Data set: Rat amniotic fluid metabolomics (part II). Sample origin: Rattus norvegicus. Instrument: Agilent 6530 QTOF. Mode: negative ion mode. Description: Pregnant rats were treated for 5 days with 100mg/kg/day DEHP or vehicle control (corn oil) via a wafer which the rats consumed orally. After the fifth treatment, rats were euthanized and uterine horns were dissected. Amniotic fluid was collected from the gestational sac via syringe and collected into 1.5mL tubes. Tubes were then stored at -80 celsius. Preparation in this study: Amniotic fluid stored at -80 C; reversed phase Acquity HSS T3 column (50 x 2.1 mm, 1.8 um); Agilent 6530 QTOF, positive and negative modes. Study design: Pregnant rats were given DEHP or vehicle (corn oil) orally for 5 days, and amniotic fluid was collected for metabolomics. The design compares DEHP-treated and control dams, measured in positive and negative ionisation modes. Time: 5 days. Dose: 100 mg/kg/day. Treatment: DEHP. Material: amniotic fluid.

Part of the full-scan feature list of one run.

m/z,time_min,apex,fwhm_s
429.086,7.42,1.9e3,6
403.093,7.43,2.0e3,5
222.991,7.44,1.2e3,8
256.956,7.48,9.6e2,24
208.061,7.48,1.4e3,6
225.076,7.48,1.0e3,9
207.050,7.48,9.4e2,47
140.986,7.49,4.4e3,293
233.019,7.49,1.7e3,3
146.937,7.56,9.2e2,72
207.930,7.59,1.3e3,29
559.155,7.61,2.6e3,4
569.187,7.61,1.4e3,4
215.033,7.64,9.4e2,43
181.014,7.65,1.3e3,6
144.046,7.65,1.0e3,5
191.020,7.66,1.1e3,35
374.221,7.69,4.7e3,9
161.048,7.69,1.2e3,12
310.930,7.70,2.1e3,108
274.069,7.70,1.2e3,5
248.962,7.71,1.9e3,44
186.112,7.72,1.6e3,6
170.943,7.72,9.5e2,12
207.079,7.73,1.2e3,5
300.902,7.75,1.0e3,31
166.924,7.78,1.8e3,193
230.955,7.79,9.8e2,38
104.954,7.80,1.0e3,42
102.957,7.84,3.0e3,191
134.865,7.85,2.4e3,293
92.928,7.85,9.5e2,43
190.928,7.89,1.3e3,27
248.963,7.90,1.6e3,5
245.093,7.93,9.5e2,4
377.133,7.95,1.2e3,5
235.925,7.96,1.0e3,33
164.928,7.97,4.3e3,225
207.932,7.99,1.3e3,6
190.927,7.99,1.1e3,32
221.946,7.99,1.1e3,50
136.863,8.01,1.0e3,39
235.925,8.10,1.2e3,27
152.979,8.11,1.1e3,46
232.916,8.12,1.9e3,129
175.959,8.13,1.0e3,44
258.982,8.15,2.0e3,9
138.028,8.15,1.4e3,10
330.980,8.15,9.1e2,9
361.036,8.16,1.9e3,8
258.980,8.17,1.9e3,8
269.010,8.18,4.1e3,10
391.136,8.18,1.2e3,6
194.983,8.19,1.7e3,11
205.012,8.20,2.3e3,12
180.973,8.22,3.2e3,224
207.930,8.22,1.5e3,27
202.108,8.24,5.0e3,9
195.062,8.29,1.4e3,6
426.191,8.29,1.1e3,5
304.914,8.29,1.7e3,26
161.047,8.31,1.1e3,29
197.022,8.33,1.1e3,18
178.976,8.34,1.7e3,98
744.372,8.35,3.0e3,4
171.066,8.38,2.6e3,7
248.960,8.40,1.4e3,4
378.918,8.42,1.0e3,50
159.102,8.43,2.2e3,5
488.227,8.45,1.6e3,6
456.200,8.46,1.7e3,6
611.067,8.47,2.0e3,3
539.069,8.47,9.5e2,3
406.092,8.48,1.3e3,5
533.054,8.48,1.3e3,5
544.086,8.48,1.2e3,4
459.122,8.48,1.1e3,8
472.080,8.48,1.0e3,3
849.228,8.49,1.5e3,4
476.095,8.49,3.6e3,9
782.245,8.49,3.2e3,9
491.064,8.49,1.4e3,8
773.218,8.49,1.3e3,8
833.205,8.49,1.1e3,5
565.987,8.50,1.0e3,6
790.193,8.50,9.1e2,6
391.140,8.51,4.9e3,6
776.232,8.51,4.6e3,7
443.106,8.51,2.0e3,6
710.251,8.51,1.7e3,5
435.162,8.51,1.3e3,8
569.147,8.52,2.8e3,6
505.977,8.52,2.8e3,5
283.134,8.52,2.0e3,6
471.008,8.52,1.4e3,5
739.229,8.52,9.2e2,6
894.312,8.53,3.3e3,5
693.610,8.53,2.8e3,4
445.060,8.53,2.1e3,6
831.227,8.53,2.1e3,5
755.246,8.53,1.4e3,4
547.164,8.53,1.2e3,6
383.282,8.53,1.1e3,3
729.234,8.53,9.2e2,6
143.087,8.54,1.6e3,6
744.242,8.54,1.3e3,5
791.199,8.54,1.3e3,6
765.202,8.54,1.3e3,7
221.134,8.54,1.1e3,6
509.971,8.54,1.1e3,5
490.054,8.54,1.0e3,7
739.224,8.54,9.8e2,7
779.244,8.54,1.4e3,6
783.214,8.54,1.2e3,6
415.128,8.55,2.3e3,8
441.122,8.55,2.0e3,8
843.217,8.56,4.3e3,8
771.217,8.56,2.6e3,9
465.066,8.56,2.5e3,10
479.108,8.56,1.3e3,8
911.204,8.57,1.2e3,5
187.098,8.57,1.2e3,5
543.080,8.58,4.7e3,5
539.068,8.58,1.2e3,4
157.086,8.58,1.0e3,7
839.199,8.58,9.6e2,5
467.061,8.58,9.1e2,9
471.080,8.59,3.9e3,6
549.098,8.59,1.7e3,5
679.055,8.59,9.8e2,4
611.067,8.59,1.4e3,5
130.962,8.60,1.4e3,37
159.102,8.64,1.7e3,6
269.010,8.64,1.0e3,11
207.930,8.65,1.1e3,7
178.975,8.68,1.9e3,65
203.022,8.68,1.1e3,7
134.866,8.69,2.3e3,403
92.928,8.69,1.0e3,7
221.946,8.70,1.0e3,12
378.919,8.74,1.2e3,11
207.051,8.74,9.5e2,24
175.958,8.79,1.1e3,8
359.125,8.79,3.7e3,4
238.931,8.84,9.6e2,18
232.916,8.84,1.6e3,24
159.102,8.88,1.3e3,7
256.954,8.88,9.1e2,4
207.931,8.90,1.4e3,59
467.081,8.92,1.3e3,6
535.069,8.92,1.0e3,6
477.108,8.93,4.9e3,5
785.277,8.93,1.6e3,4
717.289,8.94,3.3e3,4
473.096,8.94,3.0e3,5
545.096,8.94,2.3e3,5
541.084,8.94,9.6e2,5
551.112,8.94,1.3e3,5
613.082,8.94,1.2e3,5
478.109,8.95,1.2e3,5
232.917,9.03,1.7e3,3
161.045,9.06,1.1e3,72
197.023,9.14,1.1e3,24
363.180,9.15,9.9e2,5
221.946,9.17,1.0e3,32
191.019,9.19,9.2e2,56
232.915,9.25,1.8e3,46
365.086,9.27,2.6e3,6
355.055,9.28,1.1e3,4
239.902,9.28,9.6e2,22
207.051,9.31,9.5e2,28
110.976,9.39,9.9e2,38
235.925,9.39,1.4e3,95
345.134,9.41,1.7e3,7
300.901,9.45,1.3e3,22
274.112,9.46,1.4e3,5
347.153,9.50,9.3e2,3
227.090,9.54,1.1e3,6
417.119,9.56,2.5e3,5
130.961,9.59,1.3e3,63
146.938,9.61,9.3e2,30
152.979,9.63,9.5e2,13
372.901,9.68,1.0e3,80
248.962,9.74,2.1e3,55
306.924,9.74,9.4e2,23
157.011,9.76,9.3e2,38
178.975,9.79,1.7e3,10
248.964,9.89,1.9e3,6
197.023,9.89,9.7e2,20
232.917,9.89,1.7e3,14
130.959,9.89,1.1e3,4
256.955,9.90,1.2e3,68
215.032,9.95,9.3e2,18
325.178,9.97,1.2e3,5
497.331,9.99,1.2e3,3
956.977,10.00,9.8e2,23
230.955,10.02,1.1e3,38
197.022,10.11,1.0e3,34
145.087,10.13,2.5e3,6
207.933,10.14,1.3e3,8
